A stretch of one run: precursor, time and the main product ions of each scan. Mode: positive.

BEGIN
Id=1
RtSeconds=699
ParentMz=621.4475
m/z       rel_int
===================
253.1028  100
539.9961  77
219.0634  42
254.1050  41
203.0736  37
331.9547  36
558.0372  35
541.0005  33
477.9973  30
456.9912  23
185.9532  21
434.6860  20
255.1344  19
414.9514  19
197.0730  19
208.9651  19
193.1880  19
END

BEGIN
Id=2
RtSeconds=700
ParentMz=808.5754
m/z       rel_int
===================
184.0744  100
146.9826  13
264.2602  11
626.5358  7
627.4503  5
751.4637  5
277.2137  5
185.0856  5
265.2674  4
86.0932   4
145.1052  4
282.2786  4
END

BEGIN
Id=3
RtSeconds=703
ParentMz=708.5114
m/z       rel_int
===================
607.3908  100
551.3250  100
495.2685  73
663.4538  64
552.3393  37
608.3882  28
664.4609  20
496.2747  15
609.3969  14
665.4561  11
439.2025  9
440.2105  7
142.9324  7
495.2007  7
551.2343  7
167.0712  6
608.2855  5
497.2760  5
225.0682  5
END

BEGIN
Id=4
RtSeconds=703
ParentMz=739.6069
m/z       rel_int
===================
383.3272  100
184.0737  44
384.3354  27
185.0779  13
186.0770  8
369.3289  6
685.4230  6
385.3543  5
273.2776  5
107.0833  5
137.1272  5
383.2744  5
259.2523  4
201.1378  4
END

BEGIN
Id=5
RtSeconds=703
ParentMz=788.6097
m/z       rel_int
===================
184.0718  100
124.0869  54
663.4510  12
551.3286  9
607.3875  8
664.4469  7
125.0818  6
185.0723  5
608.3862  5
552.3351  5
END

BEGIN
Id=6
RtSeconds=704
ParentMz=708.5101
m/z       rel_int
===================
551.3262  100
607.3859  92
495.2637  86
608.3903  41
663.4545  40
552.3317  34
664.4549  25
496.2678  20
439.2014  10
609.3977  8
497.2700  6
553.3305  5
665.4509  4
495.1959  4
END

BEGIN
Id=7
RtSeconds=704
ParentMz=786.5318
m/z       rel_int
===================
184.0715  100
124.0866  80
607.3925  24
663.4534  20
495.2711  10
125.0912  8
551.3264  8
146.9787  7
608.3841  7
552.3304  6
664.4596  6
122.0951  6
496.2708  4
185.0782  4
END

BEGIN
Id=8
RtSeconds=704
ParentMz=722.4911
m/z       rel_int
===================
551.3267  100
607.3889  87
495.2640  74
663.4495  69
685.4326  50
608.3906  46
552.3316  36
496.2701  21
664.4606  18
609.3937  12
665.4605  7
553.3306  6
686.4193  5
719.5688  5
495.1495  5
718.5311  5
666.4578  4
END

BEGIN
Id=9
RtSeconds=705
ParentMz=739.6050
m/z       rel_int
===================
383.3301  100
384.3341  23
184.0710  19
685.4303  10
367.3416  7
607.3911  7
80.0534   4
369.2856  4
383.2539  4
663.4459  4
END

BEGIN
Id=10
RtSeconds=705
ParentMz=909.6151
m/z       rel_int
===================
247.1652  100
124.0863  89
248.1681  17
383.3318  11
686.4343  6
250.1367  5
803.5463  5
275.1946  5
245.0988  5
322.0168  4
743.4340  4
252.1902  4
906.5949  4
END

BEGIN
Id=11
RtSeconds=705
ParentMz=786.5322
m/z       rel_int
===================
124.0863  100
184.0730  51
551.3292  29
607.3889  27
663.4544  27
664.4530  12
608.3904  11
552.3273  9
125.0929  8
495.2691  8
123.0911  7
122.0973  4
END

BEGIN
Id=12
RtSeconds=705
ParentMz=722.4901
m/z       rel_int
===================
551.3246  100
607.3887  92
495.2636  65
663.4520  55
685.4380  34
552.3331  31
608.3931  30
496.2690  22
664.4520  20
439.1998  13
609.3928  8
553.3335  5
497.2686  4
END

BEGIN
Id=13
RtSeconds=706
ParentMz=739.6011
m/z       rel_int
===================
383.3309  100
384.3358  28
184.0772  21
685.4283  16
368.3400  12
121.1025  7
385.3319  6
333.1872  5
685.3361  5
80.0509   5
221.2237  5
737.5685  5
384.2795  4
551.3176  4
END

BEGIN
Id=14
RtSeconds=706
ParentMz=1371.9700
m/z       rel_int
===================
708.5092  100
709.5092  55
663.4516  25
664.4628  12
710.5219  11
709.4560  5
711.5231  5
708.3761  4
END

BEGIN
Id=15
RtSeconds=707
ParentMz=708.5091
m/z       rel_int
===================
607.3921  100
551.3290  79
663.4527  77
495.2661  58
608.3942  37
552.3322  33
664.4551  29
496.2680  15
609.3987  8
665.4625  8
439.2049  5
553.3356  5
END

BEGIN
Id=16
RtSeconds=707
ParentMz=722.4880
m/z       rel_int
===================
551.3259  100
607.3880  95
495.2637  60
663.4510  50
685.4315  38
608.3920  38
552.3290  30
664.4560  23
496.2662  22
439.2005  13
609.3967  8
553.3259  6
665.4574  6
END

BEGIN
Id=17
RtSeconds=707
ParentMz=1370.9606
m/z       rel_int
===================
708.5081  100
709.5109  42
663.4481  33
664.4584  12
710.5046  7
END

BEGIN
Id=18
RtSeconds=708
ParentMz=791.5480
m/z       rel_int
===================
184.0731  100
124.0858  62
130.1564  29
608.4036  23
552.3389  18
125.0897  18
609.3991  13
607.3948  10
551.3291  10
664.4494  9
185.0731  8
496.2692  8
128.1048  7
421.1793  7
124.0552  6
791.5445  5
553.3064  4
497.2783  4
END

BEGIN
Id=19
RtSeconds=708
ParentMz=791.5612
m/z       rel_int
===================
184.0725  100
124.0859  38
130.1571  13
608.3913  12
185.0716  9
552.3378  8
125.0890  7
496.2671  5
664.4191  5
665.4612  5
664.4545  5
609.3950  5
607.3724  4
END

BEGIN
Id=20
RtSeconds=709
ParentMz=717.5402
m/z       rel_int
===================
717.5452  100
715.5267  38
333.2039  34
335.2187  27
607.3861  15
334.2080  13
551.3212  12
184.0748  10
336.2245  10
439.1978  10
663.4450  8
351.1697  8
349.1576  7
219.2011  6
349.1974  6
296.7707  5
END

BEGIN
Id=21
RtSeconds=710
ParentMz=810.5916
m/z       rel_int
===================
184.0729  100
146.9785  13
264.2675  13
185.0766  8
808.5719  8
749.5116  6
751.4537  6
756.5793  5
627.5508  5
810.5988  4
752.4473  4
END

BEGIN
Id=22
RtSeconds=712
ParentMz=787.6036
m/z       rel_int
===================
184.0732  100
124.0865  30
185.0741  10
607.3928  7
663.4658  6
664.4546  5
END

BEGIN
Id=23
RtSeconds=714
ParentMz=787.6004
m/z       rel_int
===================
184.0723  100
124.0864  22
185.0743  11
264.2678  5
END

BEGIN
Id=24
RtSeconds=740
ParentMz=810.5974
m/z       rel_int
===================
184.0744  100
146.9823  17
810.6060  15
86.0978   8
753.4590  6
627.4518  6
END

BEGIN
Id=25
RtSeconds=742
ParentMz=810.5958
m/z       rel_int
===================
184.0720  100
146.9794  19
751.4428  12
810.5969  11
185.0729  8
808.5714  8
627.5265  7
107.9664  6
751.5283  6
753.4793  5
369.3576  5
397.3774  5
629.4689  5
189.1581  5
749.5210  4
275.0925  4
755.4802  4
END

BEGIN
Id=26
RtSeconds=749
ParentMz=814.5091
m/z       rel_int
===================
184.0720  100
185.0763  14
146.9837  14
574.4963  7
756.5590  7
341.1176  7
759.5364  6
145.9978  6
573.4786  6
101.0682  6
753.4438  5
END

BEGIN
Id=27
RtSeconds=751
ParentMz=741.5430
m/z       rel_int
===================
373.1981  100
741.5437  27
374.1954  15
369.3550  8
135.1062  6
END

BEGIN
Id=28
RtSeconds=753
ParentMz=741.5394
m/z       rel_int
===================
373.1980  100
741.5394  55
374.2045  20
375.2271  15
175.1497  12
373.1550  11
369.3528  9
367.3373  9
357.2061  7
376.1530  7
179.0478  7
361.0369  6
599.5234  5
137.1285  5
END

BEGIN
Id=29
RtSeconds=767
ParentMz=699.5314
m/z       rel_int
===================
699.5313  100
317.2093  39
247.2381  8
79.0564   5
END

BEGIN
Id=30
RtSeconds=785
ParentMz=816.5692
m/z       rel_int
===================
184.0733  100
146.9803  16
756.5574  12
757.5466  8
698.4872  5
185.0765  5
814.4786  5
754.5621  4
191.9858  4
185.9948  4
813.5506  4
END

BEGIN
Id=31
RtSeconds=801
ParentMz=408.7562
m/z       rel_int
===================
163.0154  100
184.0706  75
335.1639  53
124.9991  52
189.0065  51
86.0976   44
199.0231  43
337.1926  40
181.0275  40
203.0232  35
174.9903  34
356.1849  29
167.0340  26
355.1910  25
331.2147  24
253.0727  23
184.9898  20
213.0464  20
169.0211  19
199.0001  18
240.0934  18
354.1987  18
END

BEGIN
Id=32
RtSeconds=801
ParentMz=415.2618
m/z       rel_int
===================
125.0021  100
184.0751  95
347.1789  66
86.0967   55
329.1808  51
181.0533  48
189.0030  46
174.9871  43
256.0104  39
327.1576  38
163.0118  37
240.0986  35
311.1695  31
346.1929  31
181.0217  30
173.0121  28
258.0132  28
328.1822  28
310.1738  27
185.0091  27
307.1323  26
176.9870  25
END

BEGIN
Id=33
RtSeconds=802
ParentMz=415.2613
m/z       rel_int
===================
184.0717  100
256.0019  96
347.1849  95
163.0093  58
329.1772  43
189.0019  39
346.1855  34
124.9970  31
181.0255  30
283.0170  30
176.9896  29
327.1581  29
311.1442  27
109.0980  26
328.1789  26
326.1645  26
174.9905  24
86.0957   24
173.0103  24
240.1021  24
336.1757  23
331.1740  22
END

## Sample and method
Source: Mus musculus
Mass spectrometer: maXis
Study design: Blood samples from antibiotic-treated mice were profiled by mass spectrometry.
Material: blood
Method: maXis qTOF
Project: Antibiotic Mice blood 2.11.19
Tags: antibiotics
